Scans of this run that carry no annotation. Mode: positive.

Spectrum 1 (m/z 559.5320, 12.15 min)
123.021:177 150.032:220 156.196:211 159.022:246 160.013:254 216.995:646 227.026:999 231.000:215 243.006:189 277.034:211 295.030:271 299.015:237 328.018:220 358.268:211 363.045:194 367.025:276 393.051:293 449.350:185 488.507:177 514.528:224 554.949:194 557.564:258

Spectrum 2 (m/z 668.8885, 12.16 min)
120.904:104 227.027:999 228.027:102 237.226:124 243.010:140 243.049:102 295.043:134 363.048:473 363.126:113 364.040:192 367.021:104 431.059:617 432.059:128 433.053:107 457.309:119 499.071:273 567.081:313 606.135:92 635.094:183 636.091:124 665.760:260 666.778:249

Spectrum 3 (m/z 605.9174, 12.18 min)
107.123:109 130.029:321 159.016:241 201.018:425 202.020:119 227.027:999 231.178:131 240.039:136 243.001:122 266.052:450 267.051:114 269.044:131 269.093:109 311.151:126 337.045:146 363.041:141 436.073:136 539.609:143 546.642:109 566.640:126 603.565:160 603.617:175

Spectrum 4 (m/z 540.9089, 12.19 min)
107.998:175 130.029:292 133.009:160 135.051:120 159.011:132 177.071:147 198.045:160 201.016:999 202.023:120 217.155:129 218.153:162 227.025:343 244.021:165 266.055:147 295.045:141 295.240:129 343.333:141 346.290:129 376.148:132 496.266:135 499.561:171 538.766:232

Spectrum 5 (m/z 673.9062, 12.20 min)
130.034:200 159.013:226 198.042:175 201.018:559 216.998:162 227.028:999 228.034:171 243.010:165 266.050:834 301.309:175 329.343:165 334.052:162 335.068:152 337.040:479 363.057:352 393.435:162 402.085:175 431.082:191 435.032:165 541.079:168 574.047:168 579.301:165

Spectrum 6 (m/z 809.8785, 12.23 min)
150.177:949 159.018:283 164.078:171 201.021:345 227.027:999 243.007:187 266.051:613 337.037:445 363.053:395 402.084:373 405.050:330 405.213:187 431.061:190 444.072:174 453.174:180 470.084:221 538.106:246 541.080:227 645.121:215 677.091:196 720.096:193 787.105:205

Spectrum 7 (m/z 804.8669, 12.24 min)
159.012:230 165.145:110 198.037:105 227.027:999 228.042:140 243.009:110 259.997:105 363.047:404 364.047:112 431.062:876 433.066:112 435.136:147 465.021:114 500.059:140 500.511:108 567.082:318 568.077:112 635.087:134 703.105:136 737.526:112 771.119:171 772.139:112

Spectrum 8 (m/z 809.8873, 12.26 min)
147.988:159 150.180:999 159.016:282 174.075:125 201.018:135 212.204:157 227.027:749 228.039:125 266.057:298 335.067:165 337.052:194 363.043:173 402.072:181 405.070:128 431.067:292 470.092:130 473.054:258 583.076:154 635.108:181 642.053:133 703.087:144 784.687:165

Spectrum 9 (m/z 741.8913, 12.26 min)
91.008:171 159.016:280 161.022:165 198.043:174 201.018:274 222.041:183 227.027:999 242.997:168 266.052:575 269.038:159 295.031:212 334.048:150 334.081:147 337.045:271 338.044:156 363.041:312 405.053:300 409.317:192 431.065:212 475.185:197 543.229:195 717.154:177

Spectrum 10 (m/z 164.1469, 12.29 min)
93.088:31 94.095:110 105.096:81 107.113:128 118.100:79 119.110:62 120.121:128 121.130:110 122.133:101 132.123:60 133.122:87 134.142:724 135.150:999 135.851:31 136.150:215 137.157:89 138.818:48 146.147:188 147.157:135 148.161:248 149.167:110 150.171:93

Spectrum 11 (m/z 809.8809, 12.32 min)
135.150:181 150.177:999 159.015:175 227.028:827 228.040:152 243.013:229 266.050:319 297.122:166 334.074:308 337.039:257 363.043:339 402.076:254 405.046:158 431.050:308 456.349:274 470.090:268 567.087:206 570.409:183 674.131:265 703.130:195 719.107:152 720.101:147

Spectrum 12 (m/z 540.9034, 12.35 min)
130.031:470 132.034:144 135.048:150 159.021:388 198.038:132 199.053:211 201.021:999 202.030:126 227.029:214 243.113:114 244.020:180 247.289:190 266.046:120 269.042:132 299.013:144 311.115:144 315.141:156 337.050:280 339.155:169 471.346:220 501.525:150 538.786:120

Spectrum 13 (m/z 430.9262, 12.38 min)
91.009:103 129.163:32 148.008:36 159.017:999 160.022:70 161.021:32 164.951:37 165.020:44 168.064:34 177.024:40 199.149:44 201.063:47 226.198:35 227.030:319 228.100:41 231.115:54 233.117:33 234.122:48 251.129:35 293.228:30 371.371:38 387.312:38

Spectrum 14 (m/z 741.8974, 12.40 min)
130.029:138 201.016:263 218.991:153 227.028:999 266.048:330 273.087:150 295.037:315 296.041:133 311.023:123 326.111:150 334.065:210 335.152:138 337.037:178 363.048:360 402.075:203 405.053:173 431.060:165 435.316:158 473.072:123 479.326:130 707.207:160 741.891:178

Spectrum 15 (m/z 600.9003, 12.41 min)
159.016:129 160.024:58 227.026:999 228.028:58 243.008:51 256.023:53 263.207:65 295.039:145 328.011:47 363.049:580 364.050:122 368.216:51 398.994:47 431.062:298 432.056:103 465.377:85 499.077:78 509.427:49 524.493:54 567.089:93 595.029:50 598.598:73

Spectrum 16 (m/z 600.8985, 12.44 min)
130.033:74 147.167:61 150.179:130 151.181:73 159.018:393 227.027:999 228.031:64 250.193:68 260.961:56 266.057:65 295.036:61 337.041:61 363.053:298 364.061:71 399.360:64 431.064:530 432.066:101 463.302:65 499.071:160 520.027:74 567.085:143 598.502:61

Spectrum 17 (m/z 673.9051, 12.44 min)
149.073:142 159.019:129 201.020:285 227.029:999 243.013:160 244.029:166 266.050:854 267.064:199 269.095:142 295.036:148 337.043:280 363.050:277 372.008:160 402.086:158 405.047:207 431.054:173 444.106:163 460.565:191 499.080:145 573.042:135 625.694:129 641.643:129

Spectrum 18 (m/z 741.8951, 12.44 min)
159.018:202 198.041:116 201.025:255 227.027:999 266.052:426 269.051:210 295.088:122 297.130:126 334.053:120 337.038:279 363.052:240 364.059:108 365.060:104 402.074:155 405.050:230 431.064:183 437.037:114 470.092:157 473.059:126 514.148:102 680.234:130 724.644:116

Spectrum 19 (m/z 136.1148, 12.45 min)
89.924:49 93.088:48 93.101:35 95.094:31 105.875:42 106.102:227 107.106:63 109.133:40 117.094:54 117.111:23 118.105:106 119.098:55 119.116:42 120.121:684 121.130:999 122.132:143 124.123:24 131.828:21 132.128:50 133.134:62 133.150:47 134.141:245

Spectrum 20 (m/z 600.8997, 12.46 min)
159.018:213 227.029:999 227.070:77 229.037:62 229.947:73 244.020:85 249.130:63 308.260:66 308.295:67 319.075:83 339.162:71 363.052:405 364.050:69 395.028:71 409.057:65 431.061:541 437.345:67 499.069:253 500.095:65 567.082:149 568.083:70 597.840:71

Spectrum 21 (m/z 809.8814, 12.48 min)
135.095:147 150.177:999 159.019:254 201.020:231 227.024:646 235.079:164 266.051:553 337.049:144 363.047:302 402.075:234 405.048:271 431.052:152 460.108:178 470.083:178 473.055:175 538.098:220 567.082:189 569.094:158 569.659:161 643.050:144 652.127:189 788.122:164

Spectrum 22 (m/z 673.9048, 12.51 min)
159.017:298 175.091:174 196.135:149 201.020:270 205.177:149 227.029:716 228.030:140 232.978:157 266.051:999 267.051:157 269.059:135 295.023:168 337.045:404 363.071:298 364.052:135 375.240:152 402.075:345 431.062:185 440.101:140 506.400:149 520.767:154 607.633:227

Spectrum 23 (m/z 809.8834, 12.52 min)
150.178:999 171.055:200 199.028:200 227.028:626 266.048:400 268.047:183 295.042:332 295.092:166 337.041:379 338.045:173 363.049:410 402.071:315 405.043:406 405.071:166 421.048:213 431.064:410 447.041:180 470.088:288 506.037:176 541.087:274 613.299:207 688.117:183

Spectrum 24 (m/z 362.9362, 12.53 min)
148.163:159 159.017:999 159.048:121 161.020:66 161.080:141 227.025:450 227.148:46 230.135:136 232.133:306 240.136:283 242.141:113 277.243:165 336.278:118 344.338:121 361.384:228

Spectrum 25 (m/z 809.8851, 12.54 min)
147.166:177 150.178:712 159.019:142 201.016:162 227.027:999 256.019:162 266.051:142 266.134:153 269.028:139 295.041:177 299.012:139 337.041:249 363.054:345 402.077:481 431.075:159 473.064:356 499.086:203 501.082:153 580.105:145 583.153:148 639.077:168 807.827:159

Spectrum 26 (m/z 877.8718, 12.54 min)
159.016:262 191.129:239 218.201:216 227.029:999 266.048:408 337.039:295 363.049:962 402.069:368 405.053:461 431.057:322 470.086:524 499.064:305 538.094:411 540.111:222 541.071:421 567.078:349 635.065:193 720.126:196 771.131:262 811.949:183 874.999:362 875.971:269

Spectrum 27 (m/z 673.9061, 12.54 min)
130.035:133 159.013:176 201.018:602 227.028:851 228.030:157 266.051:999 267.056:215 269.025:160 305.337:218 312.024:142 337.037:981 337.076:148 347.262:139 363.046:400 380.035:166 431.070:272 435.040:157 439.114:142 515.107:206 605.636:164 606.547:176 607.646:176

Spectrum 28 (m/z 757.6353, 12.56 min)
93.015:470 130.032:410 159.017:745 198.049:440 201.016:730 216.990:745 227.027:999 228.031:447 286.022:402 363.056:604 391.345:395 418.083:365 419.085:388 421.022:678 431.054:529 432.067:582 432.822:500 473.058:373 474.054:365 669.421:432 686.649:373 700.910:380

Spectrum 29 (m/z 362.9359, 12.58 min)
91.009:504 120.952:119 148.158:63 158.978:50 159.017:999 212.120:94 225.184:67 227.029:261 230.144:196 230.950:74 231.150:54 232.142:92 233.133:65 240.139:128 339.180:122 340.846:70 361.298:68 361.343:77

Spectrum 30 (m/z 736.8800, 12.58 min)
159.016:179 227.028:999 266.047:75 295.037:170 331.112:75 363.052:460 365.056:80 409.359:81 431.060:520 433.038:77 499.075:219 555.111:93 567.087:347 568.081:90 568.111:119 601.061:89 635.110:121 635.180:92 667.225:77 703.094:136 734.073:77 736.880:80

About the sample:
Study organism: Scleractinia
Instrument: maXis
Preparation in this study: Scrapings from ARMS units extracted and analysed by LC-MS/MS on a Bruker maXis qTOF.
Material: ARMS unit scrapings
Setting: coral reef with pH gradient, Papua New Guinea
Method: maXis qTOF LC-MS
Project: Papua New Guinea pH gradient ARMS
